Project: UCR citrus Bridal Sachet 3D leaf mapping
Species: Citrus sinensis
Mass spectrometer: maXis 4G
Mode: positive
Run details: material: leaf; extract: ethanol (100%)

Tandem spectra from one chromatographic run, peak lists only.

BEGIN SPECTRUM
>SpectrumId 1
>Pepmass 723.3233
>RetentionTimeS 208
Peak	peak_mz	Intensity
1	566.250	1.00
2	567.257	0.58
3	534.221	0.51
4	166.082	0.19
5	535.228	0.17
6	297.116	0.17
7	568.257	0.16
8	503.215	0.12
9	147.043	0.11
10	207.059	0.11
11	628.250	0.10
12	341.110	0.10
13	128.060	0.10
14	121.105	0.09
END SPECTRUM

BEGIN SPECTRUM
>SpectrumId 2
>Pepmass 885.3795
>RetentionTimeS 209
Peak	peak_mz	Intensity
1	885.380	1.00
2	330.141	0.12
3	146.060	0.09
4	385.175	0.07
5	185.085	0.07
6	251.127	0.06
7	355.122	0.05
8	260.100	0.05
9	85.028	0.04
10	881.458	0.04
11	174.055	0.04
12	177.110	0.04
13	261.131	0.04
14	293.131	0.04
END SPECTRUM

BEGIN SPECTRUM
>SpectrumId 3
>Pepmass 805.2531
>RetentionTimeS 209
Peak	peak_mz	Intensity
1	497.138	1.00
2	149.059	0.52
3	495.128	0.49
4	179.032	0.48
5	153.016	0.47
6	498.156	0.38
7	311.087	0.30
8	607.167	0.19
9	153.054	0.17
10	195.064	0.16
11	299.056	0.15
12	625.183	0.15
13	125.062	0.14
14	539.175	0.14
END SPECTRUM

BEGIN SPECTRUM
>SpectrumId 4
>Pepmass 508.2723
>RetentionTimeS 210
Peak	peak_mz	Intensity
1	311.146	1.00
2	121.098	0.75
3	167.106	0.73
4	177.051	0.41
5	149.096	0.36
6	223.165	0.22
7	293.145	0.22
8	347.070	0.17
9	135.113	0.17
10	207.060	0.17
11	312.158	0.17
12	145.030	0.16
13	159.125	0.16
14	97.134	0.15
END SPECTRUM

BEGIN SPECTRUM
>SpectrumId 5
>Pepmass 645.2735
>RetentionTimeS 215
Peak	peak_mz	Intensity
1	645.274	1.00
2	483.219	0.14
3	303.131	0.06
4	281.171	0.06
5	484.240	0.05
6	285.130	0.04
7	243.112	0.04
8	213.047	0.04
9	282.178	0.03
10	171.081	0.03
11	207.047	0.03
12	382.262	0.03
13	149.056	0.03
14	122.112	0.03
END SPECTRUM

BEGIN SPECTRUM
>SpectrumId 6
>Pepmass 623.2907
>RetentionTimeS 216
Peak	peak_mz	Intensity
1	281.173	1.00
2	299.184	0.34
3	207.136	0.19
4	282.181	0.15
5	307.264	0.14
6	323.254	0.11
7	147.116	0.07
8	289.253	0.07
9	172.122	0.06
10	135.114	0.06
11	305.254	0.06
12	208.136	0.05
13	207.061	0.05
14	105.071	0.05
END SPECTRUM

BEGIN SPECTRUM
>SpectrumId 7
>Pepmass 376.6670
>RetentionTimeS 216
Peak	peak_mz	Intensity
1	376.668	1.00
2	354.653	0.27
3	355.160	0.14
4	355.656	0.10
5	340.658	0.09
6	151.123	0.06
7	204.108	0.05
8	339.102	0.05
9	335.147	0.05
10	292.127	0.05
11	353.679	0.04
12	303.213	0.04
13	363.723	0.03
14	175.067	0.03
END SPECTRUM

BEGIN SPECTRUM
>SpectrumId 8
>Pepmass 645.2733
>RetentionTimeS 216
Peak	peak_mz	Intensity
1	645.272	1.00
2	303.141	0.15
3	285.121	0.12
4	174.057	0.11
5	304.127	0.10
6	483.215	0.10
7	243.109	0.10
8	89.059	0.10
9	376.663	0.10
10	204.067	0.08
11	615.240	0.07
12	345.146	0.07
13	255.109	0.07
14	140.070	0.07
END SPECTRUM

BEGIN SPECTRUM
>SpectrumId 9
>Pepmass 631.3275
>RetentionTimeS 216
Peak	peak_mz	Intensity
1	629.317	1.00
2	631.326	0.55
3	376.671	0.45
4	289.051	0.33
5	365.258	0.24
6	363.257	0.23
7	587.331	0.23
8	159.030	0.22
9	361.908	0.19
10	585.342	0.17
11	364.256	0.17
12	271.068	0.17
13	355.160	0.17
14	370.279	0.16
END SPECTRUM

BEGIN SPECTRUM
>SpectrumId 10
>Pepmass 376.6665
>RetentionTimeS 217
Peak	peak_mz	Intensity
1	376.667	1.00
2	354.652	0.34
3	355.157	0.19
4	292.129	0.07
5	240.116	0.06
6	232.110	0.05
7	209.850	0.05
8	225.079	0.05
9	243.085	0.04
10	198.102	0.04
11	269.122	0.04
12	368.166	0.04
13	242.116	0.04
14	341.153	0.04
END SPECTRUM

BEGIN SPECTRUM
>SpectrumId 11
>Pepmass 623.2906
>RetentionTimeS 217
Peak	peak_mz	Intensity
1	281.175	1.00
2	123.113	0.39
3	376.662	0.32
4	323.254	0.29
5	621.330	0.20
6	207.030	0.20
7	295.146	0.20
8	303.223	0.19
9	301.213	0.19
10	207.072	0.18
11	186.127	0.18
12	205.147	0.17
13	324.253	0.17
14	445.159	0.17
END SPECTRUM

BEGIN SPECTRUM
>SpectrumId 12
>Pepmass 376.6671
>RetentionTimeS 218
Peak	peak_mz	Intensity
1	376.664	1.00
2	354.658	0.26
3	293.161	0.13
4	220.074	0.12
5	283.123	0.11
6	236.101	0.10
7	132.038	0.09
8	107.045	0.08
9	269.116	0.08
10	240.064	0.08
11	251.084	0.08
12	341.156	0.08
13	353.147	0.08
14	364.127	0.08
END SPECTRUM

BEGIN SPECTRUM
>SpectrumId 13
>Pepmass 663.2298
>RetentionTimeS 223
Peak	peak_mz	Intensity
1	149.095	1.00
2	121.099	0.34
3	353.082	0.15
4	361.084	0.09
5	150.096	0.08
6	93.066	0.06
7	161.058	0.06
8	195.034	0.06
9	354.084	0.06
10	362.099	0.05
11	131.084	0.05
12	300.062	0.05
13	353.129	0.04
14	395.172	0.04
END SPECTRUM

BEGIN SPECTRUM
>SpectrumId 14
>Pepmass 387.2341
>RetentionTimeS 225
Peak	peak_mz	Intensity
1	387.232	1.00
2	269.138	0.05
3	177.047	0.04
4	331.075	0.03
5	368.274	0.03
6	81.068	0.03
7	371.144	0.03
8	385.214	0.03
9	232.102	0.02
10	87.047	0.02
11	93.074	0.02
12	288.900	0.02
13	293.097	0.02
14	243.046	0.02
END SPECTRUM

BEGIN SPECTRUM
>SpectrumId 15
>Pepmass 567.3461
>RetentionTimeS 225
Peak	peak_mz	Intensity
1	567.350	1.00
2	318.094	0.23
3	539.348	0.19
4	355.199	0.13
5	185.091	0.13
6	121.062	0.12
7	145.043	0.12
8	356.197	0.12
9	301.236	0.11
10	183.150	0.11
11	283.260	0.10
12	284.262	0.10
13	121.099	0.09
14	216.108	0.09
END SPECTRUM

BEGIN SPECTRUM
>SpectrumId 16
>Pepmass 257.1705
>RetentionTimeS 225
Peak	peak_mz	Intensity
1	257.171	1.00
2	255.150	0.03
3	223.052	0.02
4	131.070	0.02
5	249.094	0.02
6	207.062	0.02
7	109.095	0.02
8	149.132	0.02
9	163.144	0.01
END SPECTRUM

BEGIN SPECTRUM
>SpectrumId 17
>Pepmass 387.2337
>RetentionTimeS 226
Peak	peak_mz	Intensity
1	387.238	1.00
2	269.134	0.09
3	151.029	0.04
4	369.133	0.04
5	385.184	0.04
6	133.088	0.04
7	225.055	0.04
8	93.068	0.04
9	122.064	0.03
10	254.912	0.03
11	281.201	0.03
12	293.082	0.03
13	353.135	0.03
14	161.019	0.03
END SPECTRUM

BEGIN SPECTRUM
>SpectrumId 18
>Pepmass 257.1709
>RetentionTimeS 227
Peak	peak_mz	Intensity
1	257.170	1.00
2	255.153	0.16
3	153.126	0.15
4	254.972	0.15
5	239.157	0.13
6	237.108	0.13
7	222.079	0.12
8	157.105	0.11
9	207.136	0.10
10	150.132	0.09
11	221.153	0.09
12	244.993	0.07
13	240.951	0.07
END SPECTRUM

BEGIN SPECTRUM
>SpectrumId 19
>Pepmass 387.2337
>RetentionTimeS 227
Peak	peak_mz	Intensity
1	387.236	1.00
2	368.075	0.09
3	377.087	0.07
4	269.131	0.05
5	225.043	0.05
6	330.007	0.04
7	301.161	0.04
8	371.238	0.04
9	177.042	0.04
10	311.135	0.04
11	350.241	0.04
12	123.076	0.04
13	177.109	0.03
14	361.071	0.03
END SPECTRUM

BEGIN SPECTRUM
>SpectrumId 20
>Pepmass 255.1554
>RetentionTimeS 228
Peak	peak_mz	Intensity
1	255.154	1.00
2	215.002	0.14
3	117.067	0.11
4	181.918	0.11
5	212.122	0.09
6	168.056	0.09
7	253.159	0.09
8	220.175	0.07
9	175.150	0.06
10	193.094	0.06
END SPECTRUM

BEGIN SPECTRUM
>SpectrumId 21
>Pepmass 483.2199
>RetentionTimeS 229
Peak	peak_mz	Intensity
1	483.222	1.00
2	314.095	0.19
3	119.089	0.15
4	428.243	0.15
5	155.097	0.13
6	217.172	0.13
7	379.141	0.13
8	186.098	0.12
9	246.048	0.12
10	428.670	0.12
11	341.148	0.12
12	391.188	0.12
13	174.129	0.11
14	243.081	0.11
END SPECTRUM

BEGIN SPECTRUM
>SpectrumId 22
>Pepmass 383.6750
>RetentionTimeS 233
Peak	peak_mz	Intensity
1	383.675	1.00
2	374.671	0.11
3	360.675	0.05
4	368.672	0.03
5	369.171	0.03
6	370.170	0.03
7	367.250	0.03
8	285.108	0.02
9	354.674	0.02
10	269.132	0.02
11	252.147	0.02
12	313.137	0.02
13	275.197	0.02
14	217.098	0.02
END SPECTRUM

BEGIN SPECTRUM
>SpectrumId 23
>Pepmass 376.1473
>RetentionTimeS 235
Peak	peak_mz	Intensity
1	376.147	1.00
2	130.062	0.37
3	170.058	0.14
4	323.109	0.04
5	370.669	0.03
6	179.067	0.03
7	320.208	0.03
8	313.108	0.03
9	332.651	0.03
10	121.063	0.03
11	353.174	0.03
12	211.072	0.03
13	248.121	0.03
14	188.079	0.03
END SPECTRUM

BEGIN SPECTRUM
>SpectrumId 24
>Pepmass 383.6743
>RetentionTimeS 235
Peak	peak_mz	Intensity
1	383.675	1.00
2	374.674	0.15
3	345.683	0.03
4	360.675	0.03
5	368.669	0.03
6	375.170	0.03
7	370.175	0.03
8	361.165	0.03
9	130.068	0.02
10	213.061	0.02
11	342.065	0.02
12	290.040	0.02
13	264.994	0.02
14	312.082	0.02
END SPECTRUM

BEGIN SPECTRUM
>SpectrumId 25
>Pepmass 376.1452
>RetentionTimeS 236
Peak	peak_mz	Intensity
1	376.146	1.00
2	130.063	0.16
3	157.002	0.03
4	265.080	0.03
5	374.269	0.03
6	199.065	0.03
7	273.074	0.03
8	303.090	0.03
9	357.127	0.03
10	140.988	0.03
11	279.177	0.03
12	374.149	0.03
13	272.050	0.03
14	240.134	0.02
END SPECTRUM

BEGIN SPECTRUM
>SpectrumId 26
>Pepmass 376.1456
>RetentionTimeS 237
Peak	peak_mz	Intensity
1	376.144	1.00
2	130.064	0.21
3	170.057	0.05
4	171.065	0.04
5	374.156	0.04
6	219.021	0.04
7	173.071	0.03
8	332.076	0.03
9	358.155	0.03
10	183.039	0.03
11	317.064	0.03
12	271.151	0.03
13	310.126	0.03
14	191.064	0.03
END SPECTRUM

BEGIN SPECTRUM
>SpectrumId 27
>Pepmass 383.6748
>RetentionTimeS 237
Peak	peak_mz	Intensity
1	383.676	1.00
2	375.176	0.31
3	374.664	0.19
4	237.027	0.18
5	321.147	0.16
6	334.139	0.15
7	199.127	0.15
8	164.037	0.14
9	293.062	0.14
10	369.159	0.13
11	133.088	0.12
12	267.079	0.12
13	311.258	0.12
14	353.209	0.12
END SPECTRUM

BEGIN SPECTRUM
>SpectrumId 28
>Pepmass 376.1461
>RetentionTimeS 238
Peak	peak_mz	Intensity
1	376.146	1.00
2	130.060	0.16
3	158.068	0.08
4	312.118	0.07
5	360.655	0.07
6	257.193	0.07
7	371.993	0.06
8	109.018	0.06
9	265.052	0.06
10	313.066	0.06
11	366.164	0.05
12	218.079	0.05
13	136.004	0.05
14	159.115	0.05
END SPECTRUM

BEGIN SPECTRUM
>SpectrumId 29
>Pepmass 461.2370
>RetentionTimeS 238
Peak	peak_mz	Intensity
1	281.176	1.00
2	207.133	0.29
3	282.173	0.27
4	376.148	0.25
5	393.692	0.20
6	121.098	0.19
7	299.186	0.18
8	300.186	0.14
9	441.239	0.14
10	299.154	0.13
11	266.107	0.13
12	441.020	0.13
13	194.099	0.13
14	394.197	0.12
END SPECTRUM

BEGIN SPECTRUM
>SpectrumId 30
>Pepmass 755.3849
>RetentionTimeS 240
Peak	peak_mz	Intensity
1	165.090	1.00
2	489.321	0.37
3	346.060	0.22
4	490.318	0.20
5	345.059	0.15
6	317.063	0.15
7	507.330	0.13
8	508.343	0.10
9	444.129	0.10
10	337.230	0.08
11	127.037	0.08
12	175.116	0.08
13	255.136	0.07
14	165.057	0.07
END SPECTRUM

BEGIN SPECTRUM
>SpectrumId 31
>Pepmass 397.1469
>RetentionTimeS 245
Peak	peak_mz	Intensity
1	397.147	1.00
2	325.121	0.27
3	81.067	0.10
4	105.027	0.09
5	270.036	0.08
6	223.010	0.07
7	261.140	0.07
8	291.097	0.07
9	281.131	0.07
10	181.123	0.07
11	253.101	0.06
12	304.096	0.06
13	287.042	0.06
14	359.248	0.06
END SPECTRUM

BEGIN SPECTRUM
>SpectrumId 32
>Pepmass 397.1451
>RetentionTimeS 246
Peak	peak_mz	Intensity
1	397.147	1.00
2	301.118	0.12
3	241.180	0.11
4	325.123	0.10
5	333.132	0.10
6	326.125	0.10
7	196.051	0.09
8	215.109	0.09
9	263.153	0.09
10	145.103	0.08
11	173.136	0.08
12	177.079	0.08
13	258.090	0.07
14	84.079	0.07
END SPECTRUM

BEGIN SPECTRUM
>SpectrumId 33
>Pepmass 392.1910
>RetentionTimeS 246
Peak	peak_mz	Intensity
1	99.044	1.00
2	290.057	0.16
3	329.137	0.15
4	334.927	0.15
5	284.040	0.14
6	110.035	0.13
7	265.170	0.13
8	349.110	0.12
9	100.044	0.12
10	171.065	0.12
11	171.206	0.12
12	208.073	0.12
13	170.883	0.11
14	297.105	0.10
END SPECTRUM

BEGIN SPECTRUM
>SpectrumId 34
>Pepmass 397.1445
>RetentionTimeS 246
Peak	peak_mz	Intensity
1	397.145	1.00
2	325.123	0.18
3	159.074	0.12
4	336.653	0.09
5	389.185	0.09
6	125.097	0.08
7	205.117	0.07
8	191.037	0.07
9	131.047	0.06
10	172.950	0.06
11	219.023	0.06
12	303.108	0.06
13	169.158	0.06
14	141.057	0.05
END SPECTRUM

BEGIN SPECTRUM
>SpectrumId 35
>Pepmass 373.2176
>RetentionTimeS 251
Peak	peak_mz	Intensity
1	373.218	1.00
2	156.040	0.12
3	365.655	0.08
4	150.082	0.08
5	371.234	0.07
6	305.102	0.06
7	212.030	0.06
8	227.071	0.05
9	269.059	0.05
10	149.009	0.04
11	217.053	0.04
12	357.155	0.04
13	187.075	0.04
14	247.158	0.04
END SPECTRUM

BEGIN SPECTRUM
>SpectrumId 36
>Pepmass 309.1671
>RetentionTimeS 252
Peak	peak_mz	Intensity
1	309.165	1.00
2	121.097	0.11
3	153.126	0.10
4	270.162	0.08
5	149.099	0.07
6	293.214	0.07
7	123.113	0.07
8	293.266	0.07
9	173.115	0.07
10	273.265	0.06
11	275.214	0.06
12	166.977	0.06
13	253.141	0.06
14	91.056	0.06
END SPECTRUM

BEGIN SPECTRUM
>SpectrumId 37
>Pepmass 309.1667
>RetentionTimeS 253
Peak	peak_mz	Intensity
1	309.167	1.00
2	207.158	0.10
3	275.198	0.09
4	243.014	0.08
5	149.094	0.08
6	241.016	0.08
7	107.084	0.07
8	141.017	0.07
9	133.098	0.07
10	233.177	0.07
11	252.054	0.07
12	132.955	0.07
13	162.987	0.07
14	98.974	0.06
END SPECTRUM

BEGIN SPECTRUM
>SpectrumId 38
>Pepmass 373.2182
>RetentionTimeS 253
Peak	peak_mz	Intensity
1	373.218	1.00
2	325.119	0.21
3	333.115	0.18
4	252.092	0.12
5	318.120	0.09
6	293.132	0.08
7	244.102	0.08
8	152.985	0.07
9	179.050	0.07
10	270.115	0.07
11	322.131	0.06
12	323.296	0.06
13	336.850	0.06
14	313.192	0.06
END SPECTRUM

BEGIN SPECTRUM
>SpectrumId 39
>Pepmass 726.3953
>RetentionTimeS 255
Peak	peak_mz	Intensity
1	269.172	1.00
2	349.233	0.61
3	275.199	0.30
4	367.247	0.29
5	350.239	0.29
6	569.293	0.22
7	207.065	0.20
8	723.766	0.18
9	127.035	0.17
10	145.049	0.16
11	403.297	0.16
12	255.154	0.15
13	511.280	0.15
14	271.097	0.15
END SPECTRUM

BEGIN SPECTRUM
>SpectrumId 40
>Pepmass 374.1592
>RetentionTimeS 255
Peak	peak_mz	Intensity
1	211.058	1.00
2	325.122	0.31
3	374.157	0.31
4	199.022	0.23
5	365.660	0.23
6	183.033	0.22
7	195.142	0.22
8	196.041	0.21
9	248.067	0.20
10	260.130	0.19
11	214.055	0.18
12	110.099	0.18
13	156.036	0.18
14	187.152	0.18
END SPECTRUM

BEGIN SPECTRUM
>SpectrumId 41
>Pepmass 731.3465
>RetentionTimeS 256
Peak	peak_mz	Intensity
1	731.348	1.00
2	207.061	0.14
3	569.287	0.09
4	729.330	0.09
5	205.161	0.09
6	331.089	0.08
7	339.130	0.08
8	431.214	0.08
9	728.398	0.08
10	712.347	0.08
11	720.387	0.08
12	263.049	0.08
13	409.100	0.08
14	275.185	0.07
END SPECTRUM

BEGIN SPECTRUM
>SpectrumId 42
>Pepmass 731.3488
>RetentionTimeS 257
Peak	peak_mz	Intensity
1	731.349	1.00
2	569.293	0.12
3	221.080	0.11
4	207.064	0.08
5	599.295	0.05
6	347.079	0.05
7	436.173	0.05
8	642.309	0.05
9	286.089	0.04
10	147.119	0.04
11	370.125	0.04
12	728.351	0.04
13	369.119	0.04
14	634.029	0.04
END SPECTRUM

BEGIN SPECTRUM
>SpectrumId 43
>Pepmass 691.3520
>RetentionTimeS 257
Peak	peak_mz	Intensity
1	269.174	1.00
2	511.283	0.28
3	270.173	0.22
4	431.230	0.15
5	159.115	0.14
6	195.138	0.12
7	512.294	0.12
8	349.235	0.11
9	215.146	0.09
10	350.233	0.09
11	367.247	0.08
12	688.153	0.08
13	691.350	0.08
14	177.129	0.07
END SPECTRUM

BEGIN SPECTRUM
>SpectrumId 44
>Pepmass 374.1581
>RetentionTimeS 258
Peak	peak_mz	Intensity
1	325.120	1.00
2	374.159	0.78
3	244.094	0.71
4	318.112	0.30
5	252.098	0.21
6	211.062	0.21
7	156.033	0.16
8	231.086	0.16
9	237.087	0.16
10	195.078	0.15
11	137.092	0.14
12	352.652	0.14
13	293.137	0.14
14	171.069	0.13
END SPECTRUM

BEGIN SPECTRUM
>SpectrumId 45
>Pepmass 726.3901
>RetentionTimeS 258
Peak	peak_mz	Intensity
1	269.175	1.00
2	349.238	0.50
3	419.133	0.37
4	270.173	0.31
5	367.251	0.23
6	569.290	0.22
7	389.088	0.21
8	421.133	0.21
9	723.382	0.21
10	221.082	0.20
11	150.132	0.18
12	231.134	0.18
13	270.212	0.18
14	585.256	0.17
END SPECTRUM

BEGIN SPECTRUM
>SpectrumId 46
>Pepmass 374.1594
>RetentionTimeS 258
Peak	peak_mz	Intensity
1	325.123	1.00
2	374.158	0.83
3	244.098	0.43
4	156.040	0.16
5	211.061	0.16
6	318.115	0.13
7	365.659	0.13
8	239.088	0.12
9	313.182	0.10
10	127.041	0.09
11	333.113	0.09
12	243.096	0.09
13	292.174	0.09
14	280.319	0.09
END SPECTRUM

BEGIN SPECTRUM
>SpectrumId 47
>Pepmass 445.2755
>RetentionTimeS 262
Peak	peak_mz	Intensity
1	445.274	1.00
2	443.254	0.07
3	171.096	0.05
4	124.989	0.04
5	425.307	0.04
6	439.539	0.03
7	214.115	0.03
8	229.065	0.03
9	241.065	0.03
10	285.153	0.03
11	174.965	0.03
12	370.193	0.03
13	122.063	0.02
14	213.108	0.02
END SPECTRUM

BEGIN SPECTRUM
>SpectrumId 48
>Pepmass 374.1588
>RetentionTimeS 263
Peak	peak_mz	Intensity
1	286.083	1.00
2	325.124	0.63
3	360.082	0.62
4	342.071	0.48
5	314.073	0.38
6	147.037	0.36
7	372.203	0.34
8	303.031	0.31
9	105.071	0.26
10	293.131	0.26
11	196.134	0.24
12	123.077	0.23
13	255.055	0.23
14	361.074	0.23
END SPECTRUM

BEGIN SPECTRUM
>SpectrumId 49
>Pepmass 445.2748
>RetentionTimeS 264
Peak	peak_mz	Intensity
1	445.275	1.00
2	341.197	0.04
3	390.677	0.03
4	85.030	0.03
5	201.125	0.03
6	180.144	0.03
7	339.086	0.03
8	215.210	0.03
9	341.658	0.03
10	194.102	0.02
11	241.057	0.02
12	415.238	0.02
13	251.176	0.02
14	300.908	0.02
END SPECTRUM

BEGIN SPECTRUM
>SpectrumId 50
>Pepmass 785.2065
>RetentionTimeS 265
Peak	peak_mz	Intensity
1	411.104	1.00
2	396.084	0.35
3	412.117	0.20
4	397.079	0.13
5	782.404	0.12
6	127.036	0.10
7	381.057	0.10
8	465.275	0.10
9	769.294	0.09
10	398.077	0.09
11	747.312	0.09
12	249.000	0.09
13	136.119	0.08
14	205.095	0.08
END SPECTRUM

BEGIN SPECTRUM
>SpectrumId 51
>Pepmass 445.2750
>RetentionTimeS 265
Peak	peak_mz	Intensity
1	445.277	1.00
2	207.107	0.06
3	337.173	0.06
4	377.120	0.06
5	339.192	0.05
6	271.108	0.04
7	86.029	0.04
8	270.179	0.04
9	377.162	0.04
10	119.095	0.04
11	280.034	0.04
12	289.161	0.04
13	443.156	0.04
14	207.048	0.03
END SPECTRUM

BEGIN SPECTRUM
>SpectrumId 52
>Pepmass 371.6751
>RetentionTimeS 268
Peak	peak_mz	Intensity
1	371.674	1.00
2	349.661	0.16
3	340.654	0.13
4	343.083	0.07
5	362.669	0.05
6	314.070	0.05
7	335.658	0.04
8	240.124	0.04
9	350.162	0.04
10	215.072	0.03
11	199.127	0.03
12	270.112	0.03
13	328.148	0.03
14	240.243	0.03
END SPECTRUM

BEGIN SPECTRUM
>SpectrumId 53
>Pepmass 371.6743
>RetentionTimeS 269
Peak	peak_mz	Intensity
1	371.676	1.00
2	343.081	0.52
3	357.101	0.09
4	358.101	0.09
5	315.086	0.08
6	344.079	0.07
7	349.664	0.06
8	153.015	0.06
9	362.660	0.06
10	349.689	0.05
11	163.073	0.05
12	340.657	0.05
13	360.083	0.05
14	350.161	0.05
END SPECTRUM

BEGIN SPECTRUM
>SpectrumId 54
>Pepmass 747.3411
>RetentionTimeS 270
Peak	peak_mz	Intensity
1	373.126	1.00
2	747.342	0.35
3	343.082	0.27
4	661.277	0.20
5	619.254	0.12
6	374.126	0.10
7	443.130	0.09
8	328.055	0.09
9	662.283	0.08
10	245.181	0.06
11	249.085	0.06
12	300.826	0.05
13	375.149	0.05
14	422.135	0.05
END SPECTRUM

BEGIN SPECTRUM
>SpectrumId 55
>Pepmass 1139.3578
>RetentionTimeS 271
Peak	peak_mz	Intensity
1	395.109	1.00
2	767.230	0.27
3	396.113	0.16
4	768.233	0.10
5	365.062	0.04
6	769.238	0.03
7	397.113	0.03
END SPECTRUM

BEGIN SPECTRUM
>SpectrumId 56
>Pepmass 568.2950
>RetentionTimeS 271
Peak	peak_mz	Intensity
1	99.044	1.00
2	568.293	0.53
3	501.228	0.15
4	347.173	0.14
5	100.044	0.13
6	127.039	0.11
7	395.097	0.10
8	287.246	0.08
9	235.980	0.08
10	487.207	0.08
11	545.150	0.08
12	326.104	0.08
13	396.127	0.08
14	97.027	0.07
END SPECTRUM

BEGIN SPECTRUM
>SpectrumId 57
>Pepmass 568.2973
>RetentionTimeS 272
Peak	peak_mz	Intensity
1	99.043	1.00
2	568.294	0.35
3	347.172	0.21
4	551.261	0.13
5	271.074	0.13
6	565.256	0.12
7	349.191	0.11
8	143.067	0.10
9	522.192	0.09
10	146.108	0.09
11	368.251	0.09
12	476.210	0.09
13	206.131	0.08
14	229.194	0.08
END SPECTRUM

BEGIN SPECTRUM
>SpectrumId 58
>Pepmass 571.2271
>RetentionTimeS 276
Peak	peak_mz	Intensity
1	571.227	1.00
2	323.174	0.27
3	569.291	0.21
4	159.115	0.19
5	117.068	0.07
6	177.126	0.06
7	324.177	0.06
8	147.053	0.04
9	160.120	0.03
10	305.160	0.02
11	127.039	0.02
12	201.131	0.02
13	115.054	0.02
14	389.150	0.02
END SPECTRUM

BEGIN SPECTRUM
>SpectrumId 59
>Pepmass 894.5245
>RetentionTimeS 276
Peak	peak_mz	Intensity
1	127.038	1.00
2	894.527	1.00
3	443.129	0.78
4	345.058	0.70
5	346.061	0.52
6	89.060	0.46
7	629.461	0.46
8	855.485	0.40
9	187.057	0.30
10	145.042	0.27
11	133.083	0.26
12	433.131	0.26
13	444.134	0.21
14	131.067	0.19
END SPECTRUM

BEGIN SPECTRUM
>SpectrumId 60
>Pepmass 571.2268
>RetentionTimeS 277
Peak	peak_mz	Intensity
1	571.227	1.00
2	569.292	0.59
3	159.116	0.24
4	323.173	0.15
5	177.126	0.08
6	324.175	0.07
7	117.071	0.05
8	148.064	0.04
9	205.067	0.04
10	133.079	0.04
11	201.130	0.04
12	81.071	0.03
13	105.066	0.03
14	488.985	0.03
END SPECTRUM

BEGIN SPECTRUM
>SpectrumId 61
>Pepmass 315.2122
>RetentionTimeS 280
Peak	peak_mz	Intensity
1	313.200	1.00
2	315.209	0.67
3	279.916	0.12
4	235.169	0.11
5	124.991	0.08
6	306.140	0.08
7	208.090	0.08
8	245.205	0.08
9	139.076	0.07
10	99.975	0.07
11	109.098	0.06
12	291.003	0.06
13	143.000	0.06
14	225.055	0.06
END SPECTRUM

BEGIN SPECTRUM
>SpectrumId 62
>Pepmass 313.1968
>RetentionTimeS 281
Peak	peak_mz	Intensity
1	313.198	1.00
2	131.048	0.09
3	151.071	0.03
4	173.012	0.03
5	247.072	0.03
6	183.103	0.02
7	221.184	0.02
8	281.107	0.02
9	205.116	0.02
10	182.117	0.02
11	80.947	0.02
12	243.152	0.02
13	199.137	0.02
14	259.119	0.02
END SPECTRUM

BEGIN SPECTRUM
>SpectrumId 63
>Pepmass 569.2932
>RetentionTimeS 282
Peak	peak_mz	Intensity
1	569.293	1.00
2	567.271	0.09
3	457.199	0.05
4	80.067	0.05
5	335.068	0.05
6	385.139	0.05
7	418.208	0.05
8	359.852	0.04
9	479.250	0.04
10	524.695	0.04
11	382.065	0.04
12	442.485	0.04
13	519.141	0.04
14	553.272	0.04
END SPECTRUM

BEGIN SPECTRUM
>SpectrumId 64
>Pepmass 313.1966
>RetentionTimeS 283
Peak	peak_mz	Intensity
1	313.197	1.00
2	183.101	0.18
3	149.058	0.08
4	89.054	0.06
5	111.005	0.06
6	158.989	0.06
7	219.029	0.06
8	277.204	0.05
9	301.200	0.05
10	133.082	0.05
11	289.171	0.05
12	139.005	0.05
13	283.914	0.05
14	269.184	0.04
END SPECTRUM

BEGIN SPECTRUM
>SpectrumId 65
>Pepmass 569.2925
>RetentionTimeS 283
Peak	peak_mz	Intensity
1	569.291	1.00
2	567.285	0.13
3	173.136	0.09
4	331.100	0.08
5	311.209	0.08
6	526.241	0.08
7	389.169	0.07
8	395.477	0.07
9	425.292	0.07
10	393.673	0.06
11	424.802	0.06
12	305.160	0.06
13	549.200	0.06
14	224.100	0.06
END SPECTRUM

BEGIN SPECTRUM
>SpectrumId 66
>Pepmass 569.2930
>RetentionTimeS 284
Peak	peak_mz	Intensity
1	569.293	1.00
2	567.273	0.10
3	208.125	0.05
4	526.518	0.05
5	348.718	0.04
6	192.023	0.03
7	207.059	0.03
8	427.268	0.03
9	513.161	0.03
10	127.039	0.03
11	187.106	0.03
12	273.104	0.03
13	465.062	0.03
14	255.150	0.03
END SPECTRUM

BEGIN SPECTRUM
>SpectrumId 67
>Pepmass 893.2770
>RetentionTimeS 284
Peak	peak_mz	Intensity
1	346.068	1.00
2	345.059	0.46
3	443.129	0.35
4	444.139	0.21
5	127.039	0.20
6	109.030	0.11
7	289.088	0.10
8	293.179	0.10
9	506.566	0.10
10	726.168	0.10
11	373.099	0.09
12	777.350	0.09
13	347.075	0.09
14	545.224	0.09
END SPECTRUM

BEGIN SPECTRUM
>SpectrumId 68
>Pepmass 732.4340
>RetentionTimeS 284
Peak	peak_mz	Intensity
1	467.358	1.00
2	449.340	0.68
3	732.434	0.47
4	693.414	0.38
5	729.327	0.34
6	133.084	0.21
7	730.247	0.19
8	468.350	0.18
9	694.398	0.17
10	159.025	0.16
11	333.230	0.16
12	207.064	0.16
13	85.028	0.15
14	283.179	0.15
END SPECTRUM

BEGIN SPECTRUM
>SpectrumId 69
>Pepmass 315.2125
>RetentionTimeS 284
Peak	peak_mz	Intensity
1	282.049	1.00
2	254.054	0.65
3	300.064	0.42
4	315.211	0.35
5	283.053	0.11
6	301.070	0.11
7	257.039	0.09
8	81.070	0.08
9	299.053	0.07
10	138.004	0.07
11	178.001	0.07
12	226.059	0.07
13	237.028	0.07
14	313.201	0.07
END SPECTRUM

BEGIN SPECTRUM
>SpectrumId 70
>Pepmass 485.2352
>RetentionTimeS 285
Peak	peak_mz	Intensity
1	225.043	1.00
2	224.063	0.59
3	223.064	0.53
4	227.041	0.43
5	226.045	0.30
6	117.090	0.27
7	175.133	0.19
8	228.018	0.17
9	297.078	0.17
10	139.073	0.14
11	211.009	0.14
12	181.982	0.13
13	227.013	0.12
14	144.086	0.12
END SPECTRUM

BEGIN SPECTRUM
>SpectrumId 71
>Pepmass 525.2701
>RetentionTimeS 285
Peak	peak_mz	Intensity
1	277.213	1.00
2	277.180	0.24
3	259.205	0.21
4	189.060	0.16
5	164.102	0.15
6	474.682	0.15
7	261.050	0.14
8	383.747	0.13
9	403.290	0.13
10	522.756	0.13
11	260.216	0.12
12	152.027	0.12
13	463.928	0.12
14	105.044	0.11
END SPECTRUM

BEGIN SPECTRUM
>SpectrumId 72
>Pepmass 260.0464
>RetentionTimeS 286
Peak	peak_mz	Intensity
1	225.042	1.00
2	224.065	0.86
3	260.046	0.85
4	223.062	0.70
5	226.042	0.60
6	227.038	0.60
7	195.034	0.51
8	186.031	0.38
9	187.026	0.23
10	150.970	0.16
11	196.036	0.14
12	158.027	0.14
13	207.028	0.12
14	229.018	0.10
END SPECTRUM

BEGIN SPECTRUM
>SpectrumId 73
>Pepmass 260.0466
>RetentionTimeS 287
Peak	peak_mz	Intensity
1	224.065	1.00
2	226.041	0.75
3	223.060	0.66
4	225.041	0.63
5	227.040	0.62
6	225.062	0.24
7	195.032	0.19
8	260.046	0.17
9	210.014	0.16
10	241.023	0.15
11	149.013	0.13
12	186.027	0.11
13	197.020	0.11
14	244.054	0.11
END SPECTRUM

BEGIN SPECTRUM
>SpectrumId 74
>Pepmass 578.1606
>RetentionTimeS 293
Peak	peak_mz	Intensity
1	578.163	1.00
2	371.058	0.29
3	386.082	0.24
4	343.076	0.20
5	379.074	0.19
6	372.064	0.18
7	394.092	0.16
8	299.033	0.14
9	350.238	0.08
10	366.310	0.08
11	362.056	0.08
12	373.053	0.08
13	542.257	0.07
14	361.761	0.07
END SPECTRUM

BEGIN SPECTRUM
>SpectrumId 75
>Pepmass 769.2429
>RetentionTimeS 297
Peak	peak_mz	Intensity
1	395.109	1.00
2	396.115	0.23
3	397.122	0.19
4	365.059	0.08
5	380.083	0.06
6	398.130	0.05
7	345.098	0.03
8	679.937	0.03
9	263.732	0.02
10	333.152	0.02
11	377.252	0.02
12	295.087	0.02
13	694.847	0.02
14	381.091	0.02
END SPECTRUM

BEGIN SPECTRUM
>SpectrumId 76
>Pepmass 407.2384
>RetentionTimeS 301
Peak	peak_mz	Intensity
1	407.240	1.00
2	405.226	0.41
3	367.082	0.11
4	151.112	0.09
5	245.003	0.08
6	313.191	0.08
7	175.137	0.07
8	246.973	0.06
9	352.100	0.06
10	354.241	0.06
11	159.109	0.06
12	207.101	0.06
13	253.050	0.06
14	90.041	0.05
END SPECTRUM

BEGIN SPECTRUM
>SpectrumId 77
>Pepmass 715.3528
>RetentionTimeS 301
Peak	peak_mz	Intensity
1	715.350	1.00
2	347.093	0.09
3	147.081	0.06
4	553.293	0.05
5	554.309	0.04
6	352.247	0.04
7	712.317	0.04
8	503.979	0.04
9	132.038	0.03
10	353.259	0.03
11	167.024	0.03
12	245.025	0.03
13	535.203	0.03
14	267.134	0.03
END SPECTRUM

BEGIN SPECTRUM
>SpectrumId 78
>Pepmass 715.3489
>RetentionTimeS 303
Peak	peak_mz	Intensity
1	715.358	1.00
2	700.257	0.12
3	395.119	0.10
4	493.150	0.10
5	542.466	0.10
6	281.131	0.10
7	713.364	0.09
8	173.141	0.09
9	578.734	0.09
10	620.745	0.09
11	205.113	0.09
12	387.171	0.08
13	554.271	0.08
14	713.285	0.08
END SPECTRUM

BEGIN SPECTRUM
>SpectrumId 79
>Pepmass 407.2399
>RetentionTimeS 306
Peak	peak_mz	Intensity
1	407.238	1.00
2	405.145	0.24
3	405.268	0.14
4	159.100	0.13
5	256.042	0.12
6	217.145	0.10
7	198.106	0.09
8	351.079	0.09
9	316.050	0.08
10	404.663	0.08
11	165.048	0.08
12	325.290	0.08
13	201.001	0.08
14	405.303	0.08
END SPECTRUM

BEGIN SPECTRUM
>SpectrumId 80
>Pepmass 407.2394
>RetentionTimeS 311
Peak	peak_mz	Intensity
1	407.238	1.00
2	241.071	0.56
3	405.158	0.44
4	226.045	0.10
5	211.018	0.08
6	338.072	0.08
7	229.041	0.06
8	300.852	0.06
9	405.207	0.06
10	155.103	0.06
11	244.054	0.06
12	297.027	0.06
13	216.016	0.06
14	286.151	0.06
END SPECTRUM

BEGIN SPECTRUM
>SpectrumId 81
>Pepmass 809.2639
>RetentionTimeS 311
Peak	peak_mz	Intensity
1	373.127	1.00
2	343.073	0.17
3	374.134	0.12
4	243.124	0.12
5	408.249	0.12
6	645.589	0.12
7	407.249	0.11
8	262.095	0.10
9	147.087	0.10
10	269.176	0.10
11	711.695	0.10
12	457.186	0.09
13	534.794	0.09
14	641.785	0.09
END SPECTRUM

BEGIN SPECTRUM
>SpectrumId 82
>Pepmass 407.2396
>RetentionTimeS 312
Peak	peak_mz	Intensity
1	407.240	1.00
2	241.069	0.25
3	405.148	0.18
4	195.999	0.13
5	211.023	0.12
6	178.985	0.09
7	183.031	0.08
8	317.027	0.08
9	389.110	0.07
10	161.093	0.07
11	217.064	0.07
12	135.988	0.06
13	270.073	0.06
14	242.071	0.06
END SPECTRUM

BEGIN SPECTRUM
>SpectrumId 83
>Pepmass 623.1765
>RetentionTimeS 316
Peak	peak_mz	Intensity
1	623.178	1.00
2	401.071	0.65
3	416.094	0.16
4	409.082	0.14
5	402.070	0.08
6	431.117	0.08
7	616.181	0.08
8	373.093	0.07
9	407.088	0.06
10	371.061	0.06
11	399.777	0.06
12	465.066	0.05
13	594.130	0.05
14	339.058	0.05
END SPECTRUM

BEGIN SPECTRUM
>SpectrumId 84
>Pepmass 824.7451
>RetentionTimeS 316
Peak	peak_mz	Intensity
1	425.120	1.00
2	426.123	0.21
3	395.073	0.21
4	410.095	0.09
5	623.179	0.07
6	401.069	0.04
7	623.677	0.04
8	396.076	0.04
9	427.125	0.02
10	416.092	0.02
11	411.096	0.02
END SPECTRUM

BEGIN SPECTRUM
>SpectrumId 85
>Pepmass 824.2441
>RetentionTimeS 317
Peak	peak_mz	Intensity
1	425.119	1.00
2	395.072	0.20
3	426.123	0.16
4	410.097	0.09
5	396.074	0.04
6	623.176	0.04
7	623.679	0.03
8	427.127	0.02
9	401.068	0.02
END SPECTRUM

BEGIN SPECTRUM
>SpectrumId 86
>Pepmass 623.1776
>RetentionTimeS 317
Peak	peak_mz	Intensity
1	623.174	1.00
2	401.071	0.52
3	409.084	0.19
4	394.067	0.18
5	616.155	0.17
6	386.058	0.16
7	417.094	0.15
8	363.043	0.13
9	416.096	0.12
10	301.075	0.11
11	365.095	0.11
12	395.071	0.11
13	387.075	0.10
14	608.667	0.10
END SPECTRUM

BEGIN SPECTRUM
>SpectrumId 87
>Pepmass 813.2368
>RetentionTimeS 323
Peak	peak_mz	Intensity
1	425.117	1.00
2	395.069	0.30
3	410.098	0.13
4	411.102	0.13
5	811.381	0.06
6	426.123	0.06
7	409.248	0.05
8	427.095	0.05
9	230.840	0.05
10	396.085	0.05
11	798.505	0.04
12	396.052	0.04
13	365.100	0.04
14	410.057	0.04
END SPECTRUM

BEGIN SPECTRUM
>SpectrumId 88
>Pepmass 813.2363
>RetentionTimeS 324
Peak	peak_mz	Intensity
1	425.120	1.00
2	407.239	0.42
3	426.123	0.23
4	395.075	0.21
5	410.098	0.20
6	365.108	0.10
7	408.267	0.09
8	411.112	0.08
9	409.252	0.07
10	351.057	0.06
11	810.479	0.06
12	352.089	0.06
13	408.243	0.06
14	473.294	0.06
END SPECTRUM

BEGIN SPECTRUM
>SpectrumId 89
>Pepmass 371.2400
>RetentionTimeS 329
Peak	peak_mz	Intensity
1	371.240	1.00
2	357.090	0.13
3	89.058	0.09
4	285.126	0.07
5	308.111	0.07
6	148.999	0.06
7	189.110	0.06
8	343.073	0.06
9	217.113	0.06
10	350.118	0.06
11	285.169	0.05
12	268.959	0.05
13	107.081	0.05
14	294.940	0.05
END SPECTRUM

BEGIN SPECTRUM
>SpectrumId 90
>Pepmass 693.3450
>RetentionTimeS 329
Peak	peak_mz	Intensity
1	693.351	1.00
2	465.210	0.19
3	373.128	0.18
4	344.090	0.14
5	425.110	0.11
6	343.081	0.10
7	365.108	0.09
8	335.077	0.08
9	690.497	0.08
10	243.082	0.08
11	147.120	0.07
12	282.172	0.07
13	341.102	0.06
14	97.100	0.06
END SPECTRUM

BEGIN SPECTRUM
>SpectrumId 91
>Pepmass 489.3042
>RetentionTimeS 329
Peak	peak_mz	Intensity
1	489.303	1.00
2	89.055	0.13
3	193.970	0.13
4	360.191	0.13
5	418.258	0.12
6	271.127	0.11
7	409.120	0.11
8	410.030	0.10
9	290.971	0.09
10	354.160	0.09
11	321.239	0.08
12	401.028	0.08
13	429.282	0.08
14	110.071	0.08
END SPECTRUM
